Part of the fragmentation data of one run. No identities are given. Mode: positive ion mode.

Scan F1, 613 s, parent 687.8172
99.0842 (27) 117.0946 (43) 157.1278 (37) 175.1386 (37) 233.1808 (26) 389.2480 (22) 419.2646 (23) 671.6964 (27) 684.7188 (39) 684.9658 (85) 685.2144 (100) 685.4651 (88) 685.7112 (64) 685.9606 (32)

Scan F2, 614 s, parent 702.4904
99.0855 (72) 117.0945 (84) 157.1276 (57) 175.1382 (74) 389.2543 (67) 409.2684 (54) 447.2968 (100) 505.3379 (75) 563.3754 (58) 621.4225 (60) 679.4651 (54) 699.4783 (63) 699.7230 (92) 699.9776 (70)

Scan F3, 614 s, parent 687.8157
87.0498 (40) 117.0956 (78) 175.1353 (37) 389.2581 (38) 419.2606 (29) 439.2755 (33) 447.2944 (48) 505.3383 (40) 621.4222 (30) 684.7186 (60) 684.9667 (84) 685.2126 (100) 685.4630 (79) 685.7194 (50)

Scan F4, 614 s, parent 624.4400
117.0960 (2) 175.1365 (2) 389.2549 (2) 393.9729 (2) 433.2815 (2) 447.2960 (2) 475.9947 (2) 477.9904 (3) 505.3364 (3) 540.0095 (11) 558.0186 (4) 621.4176 (4) 622.0309 (100) 622.4190 (3)

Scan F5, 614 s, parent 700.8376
117.0958 (15) 175.1371 (15) 389.2544 (20) 447.2928 (21) 461.2955 (15) 505.3392 (21) 563.3813 (14) 621.4258 (14) 679.4548 (13) 697.1296 (70) 697.4669 (100) 697.8036 (72) 698.1380 (34) 698.4786 (22)

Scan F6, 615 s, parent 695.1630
117.0958 (100) 389.2530 (67) 403.2529 (62) 409.2707 (62) 432.2746 (63) 447.2946 (77) 461.2942 (65) 490.3155 (72) 638.7687 (86) 639.0991 (93) 672.7852 (60) 673.1273 (85) 693.1287 (54) 693.4522 (68)

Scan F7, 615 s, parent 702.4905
117.0951 (100) 175.1365 (66) 389.2538 (52) 403.2486 (52) 447.2938 (85) 461.2914 (53) 490.3148 (50) 505.3391 (51) 519.3326 (60) 621.4214 (46) 679.4599 (68) 699.4736 (63) 699.7225 (99) 699.9737 (81)

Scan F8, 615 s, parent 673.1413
81.0384 (25) 87.0496 (28) 108.0911 (38) 117.0953 (71) 157.1261 (43) 175.1361 (33) 233.1789 (26) 389.2525 (36) 447.2949 (56) 475.3110 (35) 505.3394 (37) 563.3837 (34) 621.4184 (33) 671.4392 (100)

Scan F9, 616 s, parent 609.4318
87.0503 (41) 108.0902 (56) 117.0960 (64) 137.1123 (30) 157.1278 (32) 175.1365 (52) 389.2518 (75) 433.2811 (32) 438.2869 (32) 447.2960 (100) 467.3117 (30) 496.3278 (30) 505.3398 (53) 563.3755 (62)

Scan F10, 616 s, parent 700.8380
117.0961 (17) 389.2524 (16) 432.2710 (12) 447.2939 (17) 490.3132 (12) 505.3367 (13) 563.3786 (12) 621.4188 (12) 679.4626 (11) 697.1310 (66) 697.4653 (100) 697.8010 (84) 698.1392 (26) 698.4726 (15)

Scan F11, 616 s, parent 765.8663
117.0972 (4) 177.1144 (3) 409.2682 (3) 447.2962 (4) 467.3119 (4) 496.3333 (4) 496.8319 (3) 525.3542 (3) 583.3947 (3) 687.4695 (4) 687.7982 (4) 711.4581 (3) 716.8099 (4) 764.1943 (100)

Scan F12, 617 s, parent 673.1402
87.0487 (67) 115.0798 (51) 117.0961 (55) 157.1259 (49) 175.1368 (95) 388.2458 (52) 389.2514 (57) 409.2696 (51) 447.2990 (100) 475.3068 (48) 505.3338 (77) 563.3774 (65) 621.4181 (58) 671.4430 (71)

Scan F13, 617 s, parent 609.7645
108.0901 (49) 117.0955 (60) 175.1376 (44) 371.2406 (54) 380.2473 (56) 389.2520 (96) 409.2649 (36) 429.2868 (37) 447.2955 (100) 467.3133 (45) 505.3356 (68) 563.3801 (67) 606.3963 (35) 607.3885 (34)

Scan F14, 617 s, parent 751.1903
87.0503 (40) 99.0856 (85) 117.0943 (71) 157.1262 (79) 175.1360 (41) 419.2632 (41) 453.2953 (48) 673.1179 (45) 696.7885 (47) 697.1284 (48) 702.4745 (100) 708.2197 (47) 748.1642 (40) 749.5184 (57)

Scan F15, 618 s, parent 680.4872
117.0952 (100) 175.1369 (51) 380.2491 (49) 389.2534 (79) 409.2707 (66) 410.2613 (67) 438.2886 (57) 439.2834 (58) 447.2951 (57) 468.3018 (74) 497.3222 (69) 624.0913 (51) 624.4242 (49) 658.4454 (48)

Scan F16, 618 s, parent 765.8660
117.0957 (3) 175.1367 (7) 233.1797 (4) 380.2482 (3) 389.2509 (4) 447.2922 (3) 496.8269 (3) 505.3299 (4) 563.3712 (4) 621.4178 (4) 687.8038 (4) 737.5005 (4) 751.1757 (4) 764.1943 (100)

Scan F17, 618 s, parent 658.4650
87.0501 (54) 99.0851 (100) 108.0911 (68) 115.0798 (48) 117.0957 (91) 175.1374 (98) 233.1771 (73) 389.2549 (66) 409.2708 (70) 424.2785 (53) 447.2930 (81) 463.2878 (46) 505.3382 (72) 656.6725 (61)

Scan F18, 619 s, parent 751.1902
99.0840 (64) 117.0956 (100) 133.0907 (82) 157.1247 (61) 233.1786 (75) 389.2540 (74) 417.2605 (64) 447.2888 (65) 493.2996 (46) 505.3366 (53) 672.7878 (54) 673.1172 (46) 736.4879 (46) 749.5275 (71)

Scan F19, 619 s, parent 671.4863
117.0961 (45) 389.2538 (57) 417.2697 (42) 438.2910 (54) 446.2872 (42) 447.2930 (65) 475.3105 (52) 504.3279 (53) 505.3359 (60) 563.3798 (51) 621.4216 (57) 668.1153 (83) 668.4516 (100) 668.7847 (36)

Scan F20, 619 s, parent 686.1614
117.0950 (19) 175.1370 (22) 389.2512 (19) 439.2839 (20) 447.2949 (19) 468.3007 (23) 563.3795 (17) 621.4170 (17) 679.4630 (18) 682.4579 (64) 682.7887 (100) 683.1251 (76) 683.4613 (30) 684.4716 (18)

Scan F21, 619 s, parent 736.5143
117.0928 (72) 175.1357 (71) 424.2721 (72) 424.7794 (90) 468.2997 (79) 505.3304 (63) 682.4534 (67) 687.4558 (100) 687.8083 (74) 696.9539 (66) 716.8127 (70) 717.1456 (72) 732.7446 (76) 733.4982 (87)

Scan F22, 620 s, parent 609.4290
117.0963 (53) 389.2549 (68) 409.2691 (48) 447.2924 (100) 467.3141 (47) 505.3364 (63) 563.3768 (62)

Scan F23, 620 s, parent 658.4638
108.0914 (50) 117.0953 (95) 157.1265 (57) 175.1368 (57) 313.2041 (48) 389.2544 (100) 395.2535 (58) 419.2663 (64) 424.2764 (58) 438.2930 (51) 447.2953 (92) 453.2985 (49) 505.3378 (98) 651.4304 (48)

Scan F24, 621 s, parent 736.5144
99.0858 (59) 117.0950 (61) 175.1374 (50) 389.2545 (52) 431.2833 (66) 446.2958 (48) 504.8322 (63) 511.3349 (52) 687.8022 (72) 697.2136 (50) 732.7352 (75) 732.9923 (100) 733.2552 (53) 734.8254 (49)

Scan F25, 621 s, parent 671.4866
117.0957 (32) 157.1270 (37) 389.2529 (61) 405.2487 (39) 446.2870 (54) 447.2949 (51) 475.3082 (46) 505.3346 (61) 563.3792 (49) 621.4205 (51) 667.7785 (46) 668.1142 (95) 668.4531 (100) 668.7872 (42)

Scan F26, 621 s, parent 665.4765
117.0953 (21) 175.1378 (18) 388.2473 (21) 409.2706 (20) 417.2696 (21) 438.2930 (17) 446.2878 (17) 447.2935 (19) 475.3069 (18) 504.3313 (18) 662.9489 (57) 663.1990 (100) 663.4509 (81) 663.7031 (33)

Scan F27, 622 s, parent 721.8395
99.0845 (56) 117.0955 (95) 133.0917 (69) 157.1266 (79) 389.2560 (72) 417.2652 (55) 419.2662 (73) 446.2889 (66) 672.7885 (87) 673.1198 (78) 673.4613 (80) 718.9805 (58) 719.2250 (83) 719.4759 (100)

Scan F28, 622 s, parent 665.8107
117.0949 (29) 175.1368 (20) 380.2466 (22) 389.2565 (33) 409.2705 (21) 417.2685 (25) 446.2911 (30) 447.2962 (25) 643.4426 (19) 662.9506 (86) 663.2002 (82) 663.4465 (100) 663.7012 (54) 663.9453 (28)

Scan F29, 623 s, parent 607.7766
117.0972 (21) 175.1368 (23) 313.2003 (22) 380.2439 (22) 389.2552 (44) 409.2714 (28) 447.2981 (62) 496.3382 (28) 505.3370 (41) 563.3752 (34) 605.3981 (100) 605.6519 (90) 605.9033 (61) 606.1526 (60)

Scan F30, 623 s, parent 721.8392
115.0805 (68) 117.0956 (100) 151.0868 (51) 157.1285 (73) 175.1370 (60) 233.1776 (54) 447.2955 (61) 475.3058 (57) 482.3163 (56) 505.3350 (70) 563.3794 (54) 665.4428 (49) 679.4672 (50) 719.4835 (54)

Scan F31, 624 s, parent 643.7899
108.0906 (41) 117.0953 (48) 157.1263 (34) 166.1313 (33) 175.1362 (61) 233.1763 (41) 431.2803 (31) 447.2892 (44) 505.3364 (50) 621.4176 (34) 640.9345 (74) 641.1876 (100) 641.4335 (65) 641.6875 (72)

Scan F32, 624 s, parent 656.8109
117.0949 (84) 175.1385 (81) 389.2546 (69) 409.2711 (73) 419.2674 (63) 424.2735 (65) 438.2888 (66) 447.2950 (89) 505.3383 (100) 563.3810 (75) 621.4188 (64) 651.4279 (74) 653.4370 (85) 653.7713 (65)

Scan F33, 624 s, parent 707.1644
99.0843 (48) 108.0909 (52) 117.0951 (86) 233.1794 (46) 447.2918 (53) 482.3199 (52) 569.3741 (44) 621.4202 (51) 651.4302 (44) 658.1179 (52) 658.4465 (55) 687.4636 (100) 687.7952 (63) 705.4939 (83)

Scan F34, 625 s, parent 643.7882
117.0963 (49) 157.1260 (34) 175.1377 (46) 380.2477 (39) 389.2519 (42) 433.2740 (43) 447.2957 (59) 505.3342 (36) 621.4167 (33) 640.9415 (70) 641.1826 (82) 641.4323 (100) 641.6894 (50) 641.9330 (36)

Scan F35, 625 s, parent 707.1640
117.0952 (100) 175.1377 (51) 388.2460 (56) 389.2523 (52) 439.2830 (76) 447.2893 (54) 453.2922 (54) 482.3141 (49) 505.3342 (48) 511.3355 (49) 563.3763 (64) 658.4558 (49) 679.4598 (54) 705.4985 (93)

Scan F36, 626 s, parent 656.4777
117.0958 (34) 175.1367 (28) 351.2279 (29) 389.2548 (57) 395.2576 (31) 447.2952 (33) 505.3376 (33) 563.3754 (34) 651.4268 (35) 652.9370 (78) 653.1859 (61) 653.4386 (100) 653.6839 (44) 653.9411 (33)

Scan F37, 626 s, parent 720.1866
117.0949 (18) 175.1367 (17) 389.2541 (18) 403.2495 (17) 447.2933 (21) 461.2960 (19) 490.3147 (15) 519.3373 (17) 577.3788 (14) 679.4590 (14) 716.4777 (69) 716.8130 (100) 717.1439 (93) 717.4804 (38)

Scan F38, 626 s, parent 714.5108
117.0949 (36) 157.1258 (24) 389.2573 (31) 432.2679 (25) 447.2938 (28) 461.2912 (28) 658.1152 (78) 658.4483 (100) 658.7811 (56) 692.1346 (31) 692.4714 (53) 710.9814 (57) 711.2335 (33) 711.4771 (30)

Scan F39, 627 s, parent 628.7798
108.0926 (44) 115.0792 (45) 117.0948 (98) 137.1128 (66) 157.1273 (59) 175.1360 (62) 233.1791 (56) 389.2532 (61) 438.2924 (46) 447.2959 (100) 467.3152 (47) 505.3381 (83) 563.3785 (58) 621.4141 (75)

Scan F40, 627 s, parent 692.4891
115.0796 (34) 117.0956 (61) 175.1378 (58) 233.1780 (27) 389.2536 (38) 446.2878 (26) 447.2978 (37) 563.3755 (29) 672.7883 (40) 675.1960 (49) 675.4436 (29) 688.9670 (100) 689.2203 (48) 689.4639 (52)

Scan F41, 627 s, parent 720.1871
117.0966 (17) 175.1381 (16) 389.2535 (20) 403.2513 (15) 432.2705 (16) 447.2911 (18) 490.3143 (16) 548.3610 (15) 563.3766 (17) 679.4586 (19) 716.4800 (72) 716.8156 (100) 717.1443 (64) 717.4822 (28)

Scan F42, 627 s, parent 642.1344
117.0948 (57) 389.2546 (78) 433.2822 (49) 438.2919 (54) 447.2966 (100) 460.3020 (54) 467.3120 (56) 491.3211 (46) 505.3365 (60) 563.3787 (75) 607.4051 (57) 621.4156 (52) 638.6701 (73) 638.9259 (51)

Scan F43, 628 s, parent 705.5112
117.0949 (24) 389.2556 (27) 439.2786 (23) 447.2932 (37) 468.3006 (27) 505.3343 (26) 563.3788 (23) 621.4216 (27) 679.4650 (35) 701.8065 (49) 702.1377 (100) 702.4717 (86) 702.8069 (44) 703.1398 (24)

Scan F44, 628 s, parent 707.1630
410.2602 (59) 438.2886 (65) 439.2816 (100) 447.2940 (70) 467.3068 (57) 468.3019 (65) 497.3208 (62) 505.3384 (81) 563.3817 (80) 621.4174 (70) 679.4644 (80)

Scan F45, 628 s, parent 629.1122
108.0905 (33) 117.0956 (68) 380.2484 (40) 389.2560 (45) 409.2720 (34) 438.2911 (61) 447.2960 (83) 467.3104 (38) 505.3325 (72) 506.3384 (34) 525.3547 (39) 563.3752 (69) 621.4179 (69) 627.4150 (100)

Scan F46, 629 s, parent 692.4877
117.0956 (100) 175.1380 (77) 389.2520 (60) 409.2678 (42) 417.2636 (63) 447.2943 (63) 505.3369 (58) 533.3444 (46) 563.3818 (54) 621.4170 (50) 679.4614 (56) 688.9628 (99) 689.2173 (78) 689.4693 (69)

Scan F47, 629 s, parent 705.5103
117.0952 (23) 157.1272 (23) 410.2614 (30) 439.2794 (29) 447.2928 (34) 497.3251 (23) 505.3387 (26) 563.3741 (24) 621.4169 (26) 679.4611 (35) 701.8052 (53) 702.1385 (100) 702.4724 (98) 702.8131 (35)

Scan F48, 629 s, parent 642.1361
380.2502 (59) 409.2691 (67) 431.2823 (78) 433.2812 (76) 438.2899 (57) 438.7944 (55) 447.2958 (100) 460.3070 (68) 489.3244 (65) 491.3193 (57) 505.3374 (79) 549.3619 (54) 563.3743 (60) 621.4152 (73)

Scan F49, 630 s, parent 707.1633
117.0957 (70) 175.1401 (78) 380.2479 (66) 389.2525 (76) 391.2321 (64) 410.2599 (64) 438.2917 (74) 447.2950 (100) 468.2994 (96) 496.3316 (62) 505.3353 (89) 526.3476 (66) 563.3771 (83) 621.4237 (92)

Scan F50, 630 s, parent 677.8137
115.0809 (14) 117.0948 (16) 175.1366 (12) 389.2548 (12) 447.2942 (17) 563.3823 (12) 658.1219 (12) 674.2073 (11) 674.4537 (16) 674.9455 (60) 675.1967 (100) 675.4476 (79) 675.6986 (35) 675.9474 (12)

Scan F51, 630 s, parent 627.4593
117.0963 (39) 175.1382 (41) 313.2002 (45) 380.2491 (48) 389.2524 (100) 409.2714 (40) 438.2912 (59) 447.2964 (96) 467.3154 (57) 505.3379 (89) 525.3565 (37) 563.3757 (55) 621.4227 (75) 624.4297 (43)

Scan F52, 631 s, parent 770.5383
99.0853 (41) 115.0783 (46) 117.0955 (100) 157.1258 (46) 563.3718 (50) 692.1324 (37) 692.4797 (48) 692.7932 (51) 706.8106 (45) 721.4768 (43) 721.8304 (49) 755.5107 (57) 755.8434 (40) 767.5031 (77)

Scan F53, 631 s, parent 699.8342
117.0952 (43) 410.2602 (52) 439.2795 (38) 468.3049 (35) 496.3315 (37) 526.3439 (36) 643.4396 (64) 643.7684 (56) 644.1042 (60) 677.4638 (100) 677.7958 (83) 678.1303 (50) 697.2103 (36) 697.7909 (39)

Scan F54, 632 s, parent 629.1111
117.0958 (50) 186.1297 (43) 389.2532 (78) 409.2684 (74) 438.2896 (70) 447.2937 (100) 467.3123 (55) 467.8125 (41) 505.3368 (85) 563.3781 (79) 621.4220 (86)

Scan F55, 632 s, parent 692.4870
117.0949 (66) 313.2026 (46) 380.2519 (48) 389.2529 (59) 405.2493 (46) 409.2676 (49) 417.2652 (49) 447.2947 (87) 475.3101 (53) 505.3359 (57) 563.3790 (47) 621.4252 (50) 688.9658 (100) 689.2282 (59)

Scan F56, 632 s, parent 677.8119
117.0962 (47) 175.1361 (37) 389.2531 (40) 419.2625 (32) 438.2907 (31) 447.2957 (33) 453.2935 (28) 505.3357 (32) 563.3805 (27) 621.4204 (29) 674.9418 (46) 675.1948 (96) 675.4443 (100) 675.6949 (50)

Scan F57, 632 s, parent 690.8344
117.0954 (38) 388.2479 (34) 389.2503 (36) 446.2885 (32) 447.2944 (28) 533.3495 (30) 563.3749 (29) 687.1282 (30) 687.4631 (63) 687.7953 (42) 688.4675 (75) 688.7180 (100) 688.9693 (73) 689.2184 (51)

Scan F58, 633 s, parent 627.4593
117.0956 (38) 175.1375 (30) 313.2021 (28) 380.2518 (39) 389.2508 (56) 409.2694 (40) 409.7692 (29) 438.2907 (76) 447.2938 (100) 467.3143 (54) 467.8159 (32) 505.3358 (73) 563.3770 (59) 621.4185 (73)

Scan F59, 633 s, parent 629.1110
313.2032 (43) 389.2515 (81) 409.2696 (60) 438.2908 (60) 447.2931 (92) 467.3138 (43) 496.3336 (49) 505.3336 (81) 563.3811 (64) 621.4173 (100)

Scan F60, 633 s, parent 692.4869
117.0952 (63) 389.2558 (72) 446.2878 (78) 447.2965 (88) 475.3048 (70) 504.3257 (59) 505.3366 (72) 563.3732 (54) 679.4620 (55) 688.9671 (100) 689.2191 (82) 689.4596 (76) 689.7023 (61) 689.9552 (58)

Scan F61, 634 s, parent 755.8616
447.2900 (64) 483.3021 (66) 496.3196 (60) 526.3436 (66) 563.3779 (72) 677.4626 (93) 677.7950 (66) 692.8013 (61) 706.8132 (65) 707.1516 (100) 707.4749 (62) 736.4981 (60) 741.1737 (65) 753.4907 (78)

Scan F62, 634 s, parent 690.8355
117.0956 (22) 389.2526 (25) 446.2896 (27) 447.2972 (32) 505.3362 (28) 621.4221 (25) 687.1262 (40) 687.4601 (62) 687.7986 (59) 688.1271 (25) 688.4664 (79) 688.7177 (100) 688.9670 (84) 689.2163 (56)

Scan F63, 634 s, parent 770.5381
117.0970 (85) 175.1390 (87) 438.2937 (86) 447.2917 (78) 476.2992 (73) 505.3252 (83) 563.3740 (74) 621.4187 (95) 677.8041 (78) 692.1367 (72) 692.4694 (78) 737.4993 (100) 740.8373 (72) 755.5094 (100)

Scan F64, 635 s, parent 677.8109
366.2307 (65) 409.2704 (70) 424.2751 (100) 438.2893 (64) 447.2924 (86) 453.2982 (67) 482.3178 (74) 511.3372 (70) 563.3810 (80) 593.3889 (59) 621.4216 (59) 674.9458 (61) 675.1986 (79) 675.4510 (85)

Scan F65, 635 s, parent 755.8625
115.0801 (73) 117.0950 (90) 157.1276 (75) 175.1358 (71) 389.2522 (99) 409.2724 (71) 425.2639 (79) 432.2717 (71) 483.3029 (100) 505.3346 (96) 677.4666 (83) 677.7858 (98) 711.9703 (73) 740.8302 (67)

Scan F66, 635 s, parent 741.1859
117.0964 (47) 388.2472 (44) 446.2909 (38) 447.2946 (50) 482.3151 (43) 519.3347 (40) 621.4236 (40) 692.4691 (100) 699.7274 (43) 700.7144 (54) 721.8268 (52) 737.4922 (49) 738.5005 (44) 739.5044 (65)

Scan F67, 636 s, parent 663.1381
108.0911 (62) 115.0807 (41) 117.0956 (85) 157.1264 (53) 175.1370 (40) 233.1794 (33) 438.2880 (30) 447.2966 (67) 505.3412 (52) 563.3813 (31) 621.4216 (42) 643.7744 (34) 644.1047 (32) 661.4702 (100)

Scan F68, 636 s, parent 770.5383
157.1273 (47) 175.1361 (50) 389.2422 (47) 418.7594 (39) 438.2856 (42) 534.3382 (39) 677.4618 (54) 737.5045 (47) 738.5070 (39) 740.8298 (58) 741.1740 (100) 741.5095 (64) 755.5059 (62) 755.8431 (50)

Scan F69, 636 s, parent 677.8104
117.0960 (80) 424.2746 (72) 438.2897 (78) 447.2947 (89) 453.2957 (78) 482.3166 (70) 505.3356 (67) 621.4209 (67) 674.9455 (65) 675.4499 (100)

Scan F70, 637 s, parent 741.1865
99.0864 (78) 151.0898 (55) 389.2541 (52) 403.2538 (53) 438.2922 (58) 519.3347 (68) 533.8558 (53) 548.3586 (100) 677.4600 (54) 692.4655 (58) 700.7208 (54) 737.4999 (90) 738.5048 (69) 739.4875 (65)

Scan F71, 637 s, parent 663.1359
117.0959 (96) 157.1275 (86) 389.2523 (86) 431.2858 (57) 433.2790 (94) 438.2906 (60) 438.7985 (55) 447.2995 (96) 467.3102 (82) 505.3370 (100) 549.3617 (66) 607.4039 (54) 621.4257 (85) 661.4589 (74)

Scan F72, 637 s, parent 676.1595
117.0973 (73) 331.2156 (74) 380.2527 (82) 395.2527 (78) 409.2682 (100) 419.2651 (82) 424.2756 (85) 438.2880 (95) 447.2973 (85) 453.2949 (76) 505.3356 (93) 673.4590 (100) 673.7097 (90) 673.9536 (77)

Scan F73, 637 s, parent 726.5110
99.0853 (67) 117.0956 (50) 447.2997 (50) 497.3275 (43) 505.3369 (51) 651.4454 (43) 677.4614 (100) 677.7898 (64) 678.1219 (71) 706.8105 (43) 707.1434 (65) 710.4833 (55) 722.9830 (45) 723.4854 (57)

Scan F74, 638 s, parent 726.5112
87.0490 (77) 99.0872 (59) 117.0959 (100) 389.2516 (84) 447.2950 (57) 468.3003 (69) 677.4631 (86) 677.7922 (68) 678.1299 (91) 706.8166 (72) 707.1561 (51) 707.4731 (52) 723.4939 (98) 724.9884 (51)

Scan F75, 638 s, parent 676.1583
117.0947 (70) 389.2574 (78) 395.2576 (59) 409.2721 (60) 424.2784 (68) 438.2949 (67) 447.2960 (82) 540.3591 (65) 651.4290 (75) 673.1207 (55) 673.4602 (56) 673.7097 (100) 673.9667 (64) 674.2093 (82)

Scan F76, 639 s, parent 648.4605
87.0472 (37) 117.0947 (56) 157.1085 (37) 175.1371 (70) 389.2536 (66) 409.2680 (79) 438.2840 (55) 496.3381 (47) 505.3346 (100) 563.3724 (38) 621.4235 (62) 628.7609 (95) 629.1015 (78) 629.4312 (51)

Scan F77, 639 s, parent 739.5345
438.2938 (15) 447.2943 (18) 461.2932 (19) 490.3130 (20) 505.3412 (17) 548.3494 (17) 577.3781 (14) 735.8242 (67) 736.1580 (100) 736.2526 (26) 736.4935 (82) 736.7441 (16) 736.8260 (32) 737.4995 (33)

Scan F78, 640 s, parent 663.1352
117.0964 (100) 389.2562 (62) 402.2633 (66) 433.2800 (76) 447.2951 (91) 460.2997 (63) 505.3333 (71)

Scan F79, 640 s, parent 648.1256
117.0945 (58) 175.1351 (37) 351.2319 (41) 371.2407 (33) 380.2509 (53) 389.2558 (50) 438.2928 (56) 447.2941 (100) 467.3123 (62) 505.3362 (56) 525.3476 (35) 563.3789 (61) 621.4246 (60) 629.0908 (36)

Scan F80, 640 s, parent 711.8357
117.0960 (54) 175.1368 (37) 447.2953 (38) 475.3087 (32) 504.3245 (38) 662.7843 (43) 663.1209 (41) 663.4564 (47) 679.4608 (29) 692.4691 (34) 708.4854 (31) 709.4739 (36) 709.9830 (65) 710.2310 (100)

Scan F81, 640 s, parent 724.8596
389.2509 (18) 438.2867 (17) 447.2924 (18) 467.3120 (17) 526.3384 (20) 563.3839 (20) 621.4119 (19) 721.1478 (55) 721.4841 (100) 721.7390 (23) 721.8240 (68) 721.9913 (18) 722.1579 (26) 722.4835 (23)

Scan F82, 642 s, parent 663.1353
375.2389 (85) 389.2527 (90) 402.2602 (99) 409.2686 (100) 431.2827 (94) 433.2776 (93) 438.2903 (79) 447.2951 (93) 489.3240 (79) 505.3358 (81) 621.4215 (80)

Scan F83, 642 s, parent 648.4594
117.0960 (44) 186.1270 (41) 380.2484 (39) 389.2552 (74) 409.2685 (61) 438.2908 (67) 447.2944 (100) 467.3110 (53) 496.3332 (51) 505.3321 (70) 563.3790 (59) 621.4176 (52) 645.6840 (57)

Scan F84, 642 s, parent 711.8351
175.1365 (100) 389.2542 (96) 409.2688 (74) 446.2852 (87) 447.2926 (73) 504.3317 (68) 663.1144 (78) 679.4572 (69) 709.9849 (78) 710.2280 (95)

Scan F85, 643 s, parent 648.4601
117.0954 (50) 380.2487 (51) 389.2559 (67) 409.2683 (71) 438.2886 (71) 438.7922 (41) 447.2956 (100) 496.3308 (43) 505.3362 (62) 563.3763 (61) 621.4183 (84) 645.4290 (52) 645.6786 (81) 645.9312 (49)

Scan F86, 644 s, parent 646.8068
175.1380 (51) 380.2504 (51) 389.2528 (56) 409.2689 (75) 438.2926 (64) 447.2960 (100) 467.3117 (87) 496.3318 (59) 505.3385 (87) 525.3539 (46) 563.3785 (81) 564.3826 (39) 621.4227 (87) 643.7783 (38)

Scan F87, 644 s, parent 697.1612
117.0961 (100) 157.1277 (62) 389.2527 (87) 447.2956 (86) 453.2954 (91) 505.3409 (71) 563.3754 (72) 648.1046 (93) 648.4412 (77) 648.7762 (70) 677.4603 (62) 677.7974 (73) 678.1326 (73) 679.4589 (75)

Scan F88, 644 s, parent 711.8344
388.2468 (57) 389.2553 (71) 409.2706 (77) 417.2662 (85) 446.2883 (69) 447.2934 (100) 475.3083 (86) 505.3381 (63) 533.3509 (65) 563.3804 (60) 679.4647 (79) 710.2387 (85)

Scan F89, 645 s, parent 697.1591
157.1084 (55) 175.1386 (68) 233.1799 (55) 380.2521 (77) 389.2550 (80) 395.2605 (68) 419.2632 (55) 438.2909 (75) 453.2943 (100) 505.3379 (67) 563.3845 (59) 621.4172 (65) 648.4401 (59) 679.4630 (68)

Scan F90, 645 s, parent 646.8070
117.0951 (33) 371.2437 (29) 380.2481 (58) 389.2530 (65) 409.2698 (61) 409.7706 (38) 438.2917 (62) 447.2963 (100) 467.3145 (65) 496.3336 (45) 505.3337 (68) 525.3529 (35) 563.3792 (56) 621.4205 (78)

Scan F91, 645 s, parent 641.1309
117.0963 (53) 186.1284 (41) 313.2006 (34) 351.2280 (60) 380.2507 (78) 389.2533 (82) 409.2688 (100) 438.2924 (98) 438.7930 (43) 447.2960 (87) 467.3134 (80) 496.3324 (62) 496.8350 (34) 505.3384 (41)

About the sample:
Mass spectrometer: impact
Preparation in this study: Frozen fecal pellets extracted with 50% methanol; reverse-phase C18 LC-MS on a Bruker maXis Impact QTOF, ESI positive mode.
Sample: run type: pooled QC; method: LC-MS C18 positive ESI, maXis Impact
Repository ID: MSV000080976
